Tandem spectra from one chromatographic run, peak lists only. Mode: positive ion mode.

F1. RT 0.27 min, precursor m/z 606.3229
80.9115 Th / 16; 82.9072 Th / 12; 138.8495 Th / 26; 140.8428 Th / 18; 164.8605 Th / 19; 196.7835 Th / 50; 198.7805 Th / 44; 200.7771 Th / 18; 222.7991 Th / 9; 244.7707 Th / 14; 254.7208 Th / 64; 256.7166 Th / 100; 258.7134 Th / 35; 260.7070 Th / 23; 302.7079 Th / 44; 304.6989 Th / 21; 338.6683 Th / 18; 430.5203 Th / 10

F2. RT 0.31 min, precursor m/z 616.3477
80.9117 Th / 22; 82.9090 Th / 16; 138.8493 Th / 27; 140.8452 Th / 19; 196.7849 Th / 28; 198.7795 Th / 46; 206.8078 Th / 40; 208.8073 Th / 16; 254.7198 Th / 43; 256.7152 Th / 100; 258.7086 Th / 21; 264.7384 Th / 15; 266.7382 Th / 11; 282.7259 Th / 10; 302.7044 Th / 21; 306.6916 Th / 11; 318.6720 Th / 11; 554.4142 Th / 10

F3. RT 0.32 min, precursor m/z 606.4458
80.9284 Th / 34; 138.8753 Th / 26; 140.8739 Th / 15; 164.8953 Th / 18; 196.8236 Th / 54; 198.8194 Th / 68; 200.8170 Th / 19; 222.8441 Th / 14; 244.8202 Th / 26; 254.7705 Th / 88; 256.7672 Th / 100; 258.7641 Th / 38; 302.7661 Th / 40; 304.7612 Th / 28; 312.7225 Th / 13; 338.7363 Th / 16; 360.7154 Th / 13; 372.6635 Th / 15

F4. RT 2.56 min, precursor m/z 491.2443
195.1141 Th / 39; 197.1039 Th / 97; 214.1322 Th / 35; 226.1210 Th / 43; 249.1345 Th / 37; 252.1058 Th / 40; 283.1393 Th / 35; 289.1520 Th / 39; 297.1618 Th / 72; 335.1447 Th / 44; 352.1771 Th / 56; 363.1376 Th / 35; 399.2005 Th / 39; 410.2146 Th / 36; 412.1878 Th / 60; 468.2682 Th / 100; 469.2727 Th / 67; 479.2383 Th / 45

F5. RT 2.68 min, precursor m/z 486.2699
98.0609 Th / 19; 126.0530 Th / 37; 127.0851 Th / 66; 128.0874 Th / 15; 129.0982 Th / 13; 155.0804 Th / 100; 156.0827 Th / 28; 244.1296 Th / 28; 252.1346 Th / 33; 253.1353 Th / 20; 283.1733 Th / 14; 312.1851 Th / 16; 349.1892 Th / 18; 360.7076 Th / 17; 380.2290 Th / 38; 381.2302 Th / 20; 409.2257 Th / 15; 477.2779 Th / 15

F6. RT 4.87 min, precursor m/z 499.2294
129.1020 Th / 12; 136.0668 Th / 13; 195.0311 Th / 16; 215.0357 Th / 13; 224.0959 Th / 17; 260.8525 Th / 12; 261.1086 Th / 100; 262.1075 Th / 17; 262.9564 Th / 12; 265.1433 Th / 10; 286.0589 Th / 19; 296.0016 Th / 15; 320.8035 Th / 15; 320.8890 Th / 16; 342.1585 Th / 12; 379.7729 Th / 12; 395.1500 Th / 12; 439.1081 Th / 13

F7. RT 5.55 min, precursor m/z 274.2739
69.0433 Th / 11; 88.0710 Th / 22; 102.0910 Th / 15; 106.0840 Th / 13; 107.0454 Th / 12; 116.9927 Th / 13; 131.0835 Th / 11; 174.9915 Th / 12; 190.1041 Th / 14; 193.0924 Th / 10; 200.9240 Th / 16; 212.2426 Th / 12; 214.1152 Th / 12; 217.1127 Th / 13; 230.2404 Th / 16; 256.2656 Th / 57; 257.2703 Th / 11; 274.2758 Th / 100

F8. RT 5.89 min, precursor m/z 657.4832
120.0833 Th / 14; 137.0561 Th / 15; 244.2620 Th / 100; 244.3028 Th / 11; 245.2684 Th / 31; 262.9236 Th / 12; 263.1429 Th / 12; 268.8717 Th / 16; 303.0537 Th / 11; 343.9281 Th / 13; 352.2504 Th / 11; 373.1498 Th / 11; 384.9302 Th / 11; 388.2074 Th / 13; 407.9434 Th / 13; 429.8383 Th / 12; 468.7974 Th / 11; 485.2736 Th / 12

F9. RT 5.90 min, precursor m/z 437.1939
91.0641 Th / 12; 135.0065 Th / 11; 148.0866 Th / 10; 166.0879 Th / 10; 202.1107 Th / 11; 217.9484 Th / 9; 266.1731 Th / 9; 266.8708 Th / 12; 267.0819 Th / 10; 279.9687 Th / 10; 285.1815 Th / 12; 287.9645 Th / 10; 304.8767 Th / 9; 310.1824 Th / 11; 338.9509 Th / 10; 379.2029 Th / 11; 435.0552 Th / 9; 437.1936 Th / 100

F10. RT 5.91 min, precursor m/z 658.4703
129.0995 Th / 8; 132.1027 Th / 9; 135.0042 Th / 9; 173.1267 Th / 8; 210.1371 Th / 7; 226.9373 Th / 8; 229.7911 Th / 8; 244.2626 Th / 100; 245.2666 Th / 9; 246.2691 Th / 12; 266.1731 Th / 8; 302.1650 Th / 7; 310.2734 Th / 8; 344.0793 Th / 7; 427.0117 Th / 7; 450.2195 Th / 8; 475.0891 Th / 8; 561.3282 Th / 12

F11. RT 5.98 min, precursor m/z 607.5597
162.0495 Th / 7; 163.0278 Th / 7; 171.0977 Th / 9; 200.1441 Th / 8; 245.2420 Th / 8; 256.2603 Th / 9; 257.2620 Th / 8; 261.1120 Th / 10; 287.3609 Th / 10; 304.2840 Th / 100; 305.2879 Th / 40; 306.2997 Th / 8; 338.1754 Th / 8; 351.1096 Th / 8; 355.0691 Th / 8; 366.7341 Th / 10; 400.9434 Th / 10; 427.0157 Th / 8

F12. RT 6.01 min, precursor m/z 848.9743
96.8950 Th / 10; 120.0789 Th / 9; 186.1641 Th / 10; 191.1305 Th / 10; 206.0907 Th / 9; 263.1010 Th / 9; 380.1790 Th / 9; 434.2057 Th / 8; 434.3092 Th / 8; 437.1920 Th / 100; 438.1959 Th / 27; 514.0826 Th / 9; 606.9621 Th / 8; 616.3226 Th / 12; 662.6735 Th / 9; 666.8968 Th / 10; 784.6768 Th / 9; 847.2461 Th / 10

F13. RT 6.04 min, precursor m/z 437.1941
110.0702 Th / 9; 119.0768 Th / 5; 120.0005 Th / 10; 124.8436 Th / 8; 134.9950 Th / 5; 157.1077 Th / 7; 231.9811 Th / 6; 271.9281 Th / 6; 275.1171 Th / 7; 283.1241 Th / 6; 301.8714 Th / 6; 302.1374 Th / 6; 303.1166 Th / 17; 304.1206 Th / 6; 401.0869 Th / 10; 419.7801 Th / 6; 422.0681 Th / 7; 437.1928 Th / 100

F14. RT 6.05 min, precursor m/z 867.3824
104.0494 Th / 12; 106.0584 Th / 11; 129.0972 Th / 10; 136.0758 Th / 9; 158.0160 Th / 11; 286.1728 Th / 11; 337.0762 Th / 9; 415.0527 Th / 9; 437.1909 Th / 44; 438.1945 Th / 31; 449.2753 Th / 10; 453.1692 Th / 100; 454.1713 Th / 35; 456.1672 Th / 18; 609.2907 Th / 10; 657.9436 Th / 9; 667.2101 Th / 9; 738.0377 Th / 10

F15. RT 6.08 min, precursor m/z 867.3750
437.1948 Th / 12; 438.1983 Th / 4; 453.1684 Th / 100; 454.1730 Th / 22; 455.1724 Th / 10

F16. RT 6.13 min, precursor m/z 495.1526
84.9590 Th / 7; 97.0006 Th / 6; 119.0814 Th / 9; 124.9879 Th / 8; 203.0172 Th / 7; 206.8990 Th / 7; 226.9312 Th / 7; 228.0495 Th / 7; 233.0721 Th / 8; 233.7919 Th / 7; 259.0761 Th / 8; 268.0638 Th / 7; 268.2526 Th / 7; 311.2474 Th / 7; 321.2015 Th / 6; 324.2441 Th / 10; 437.1920 Th / 100; 438.1974 Th / 21

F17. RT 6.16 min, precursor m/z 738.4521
92.0570 Th / 4; 149.0170 Th / 5; 208.0989 Th / 5; 252.1796 Th / 5; 255.0160 Th / 4; 324.9104 Th / 4; 325.1577 Th / 5; 437.1935 Th / 100; 437.2780 Th / 7; 437.3901 Th / 4; 437.9489 Th / 4; 438.1975 Th / 31; 438.2787 Th / 4; 439.2039 Th / 14; 456.1991 Th / 4; 683.0303 Th / 5

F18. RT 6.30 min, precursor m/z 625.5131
122.1154 Th / 5; 132.0843 Th / 5; 140.0698 Th / 6; 233.1478 Th / 5; 243.9111 Th / 7; 262.9974 Th / 6; 321.2227 Th / 5; 324.2505 Th / 100; 325.2514 Th / 28; 325.3128 Th / 7; 326.2520 Th / 11; 374.8138 Th / 5; 409.9971 Th / 5; 427.2781 Th / 6; 430.9017 Th / 5; 437.1939 Th / 7; 438.1948 Th / 6; 502.7956 Th / 5

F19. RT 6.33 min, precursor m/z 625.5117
117.9924 Th / 13; 162.0090 Th / 11; 166.1596 Th / 14; 214.1063 Th / 13; 243.1141 Th / 11; 269.0672 Th / 12; 292.0775 Th / 13; 322.6676 Th / 15; 324.2533 Th / 100; 325.2506 Th / 37; 327.1860 Th / 12; 367.1300 Th / 14; 371.9526 Th / 14; 373.2150 Th / 14; 437.2010 Th / 30; 499.3209 Th / 12; 533.9214 Th / 12; 622.0255 Th / 17

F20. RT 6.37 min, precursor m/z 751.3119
121.1006 Th / 13; 129.1035 Th / 13; 133.0802 Th / 12; 197.1325 Th / 12; 306.2146 Th / 12; 331.2151 Th / 14; 337.1036 Th / 28; 359.0208 Th / 12; 370.2068 Th / 23; 374.8993 Th / 12; 437.1927 Th / 100; 438.2007 Th / 42; 438.2539 Th / 14; 440.1578 Th / 12; 456.9937 Th / 11; 527.2642 Th / 13; 583.3175 Th / 13; 587.0924 Th / 15

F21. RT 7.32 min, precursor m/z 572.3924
147.0724 Th / 6; 149.0238 Th / 26; 161.0440 Th / 6; 163.0507 Th / 7; 203.0656 Th / 7; 205.0817 Th / 13; 279.1586 Th / 24; 280.1650 Th / 8; 286.2030 Th / 6; 291.2290 Th / 6; 294.0276 Th / 6; 294.2419 Th / 6; 295.2461 Th / 6; 298.3073 Th / 6; 301.1389 Th / 100; 302.1421 Th / 17; 333.1933 Th / 6; 485.2603 Th / 6

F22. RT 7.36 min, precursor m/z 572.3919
135.0045 Th / 7; 149.0231 Th / 61; 150.0240 Th / 7; 183.9982 Th / 7; 187.1476 Th / 7; 205.0831 Th / 11; 248.2094 Th / 7; 279.1602 Th / 25; 280.1621 Th / 13; 294.2408 Th / 17; 295.2358 Th / 8; 301.1413 Th / 100; 301.1855 Th / 16; 301.2263 Th / 8; 302.1433 Th / 17; 332.1640 Th / 7; 394.1705 Th / 7; 477.1115 Th / 7

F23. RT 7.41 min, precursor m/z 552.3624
133.0839 Th / 18; 149.0227 Th / 23; 162.0522 Th / 18; 163.1473 Th / 16; 184.0698 Th / 21; 186.0802 Th / 18; 205.0819 Th / 16; 259.1821 Th / 18; 269.0936 Th / 15; 269.2176 Th / 16; 273.2969 Th / 18; 274.1125 Th / 16; 288.8898 Th / 15; 294.2494 Th / 16; 310.3717 Th / 19; 449.8446 Th / 17; 496.0664 Th / 16; 552.3606 Th / 100

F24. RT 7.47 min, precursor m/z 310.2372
46.0285 Th / 11; 93.0689 Th / 11; 107.0475 Th / 100; 108.0515 Th / 12; 120.1270 Th / 8; 121.0621 Th / 30; 135.0020 Th / 13; 135.0528 Th / 12; 147.0773 Th / 8; 149.0578 Th / 11; 163.1040 Th / 10; 175.0810 Th / 7; 181.0863 Th / 10; 184.1410 Th / 7; 186.0396 Th / 10; 205.1531 Th / 8; 214.0920 Th / 11; 219.1712 Th / 8

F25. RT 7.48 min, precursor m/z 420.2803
138.1148 Th / 13; 142.0614 Th / 20; 170.1112 Th / 13; 171.0615 Th / 19; 180.9530 Th / 14; 187.0686 Th / 20; 224.0331 Th / 17; 231.1161 Th / 14; 233.0361 Th / 13; 250.1667 Th / 16; 253.0962 Th / 14; 268.0837 Th / 15; 293.1320 Th / 41; 334.1666 Th / 16; 353.8868 Th / 14; 357.0688 Th / 15; 408.0723 Th / 16; 420.2788 Th / 100

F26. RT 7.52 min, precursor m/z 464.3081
84.0783 Th / 25; 91.0700 Th / 17; 109.1017 Th / 22; 134.9975 Th / 13; 239.2219 Th / 15; 243.1209 Th / 20; 254.1220 Th / 16; 265.2695 Th / 14; 294.2429 Th / 16; 294.3104 Th / 41; 299.3456 Th / 14; 312.3207 Th / 18; 337.1570 Th / 17; 338.1542 Th / 15; 371.2062 Th / 20; 374.8882 Th / 16; 452.2303 Th / 15; 464.3077 Th / 100

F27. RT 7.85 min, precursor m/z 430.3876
119.0509 Th / 13; 119.0943 Th / 12; 133.0826 Th / 10; 140.9798 Th / 12; 155.0689 Th / 14; 167.0091 Th / 13; 171.1371 Th / 16; 196.8620 Th / 10; 206.8794 Th / 12; 244.2565 Th / 10; 280.2718 Th / 15; 289.1231 Th / 11; 311.2932 Th / 100; 311.3392 Th / 13; 312.2983 Th / 30; 313.3593 Th / 12; 348.2331 Th / 10; 369.3317 Th / 12

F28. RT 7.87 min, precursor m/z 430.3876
95.0840 Th / 12; 95.0992 Th / 11; 121.0700 Th / 11; 134.0773 Th / 13; 138.9899 Th / 12; 150.1354 Th / 11; 160.0289 Th / 11; 171.1387 Th / 12; 175.0335 Th / 11; 176.0370 Th / 12; 179.0805 Th / 14; 184.9808 Th / 10; 199.0910 Th / 11; 277.1651 Th / 12; 310.2804 Th / 11; 311.2932 Th / 100; 312.2976 Th / 29; 430.3907 Th / 28

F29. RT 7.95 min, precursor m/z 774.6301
97.1024 Th / 11; 114.0504 Th / 13; 135.1242 Th / 13; 140.0675 Th / 11; 146.9805 Th / 13; 167.1783 Th / 12; 184.0726 Th / 100; 254.8316 Th / 14; 339.3054 Th / 13; 366.1477 Th / 11; 423.3303 Th / 11; 573.3492 Th / 11; 611.5244 Th / 11; 674.6288 Th / 11; 675.6256 Th / 12; 678.4747 Th / 12; 725.5394 Th / 12; 772.6333 Th / 12

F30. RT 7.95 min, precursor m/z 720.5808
81.0651 Th / 15; 91.0488 Th / 16; 176.0604 Th / 12; 184.0715 Th / 100; 185.0792 Th / 12; 185.1374 Th / 18; 207.1362 Th / 13; 249.1453 Th / 12; 299.2552 Th / 14; 306.2754 Th / 18; 313.2705 Th / 12; 361.2704 Th / 18; 370.8183 Th / 11; 481.2221 Th / 18; 541.4666 Th / 12; 571.0572 Th / 11; 600.2314 Th / 12; 666.5674 Th / 12

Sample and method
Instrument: maXis
Study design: Sputum samples were collected from a single non-cystic fibrosis patient at several time points. The design is a longitudinal series with three injections per time point, plus blanks.
Run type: blank
Method: maXis
Study: Rapid Response non-CF1
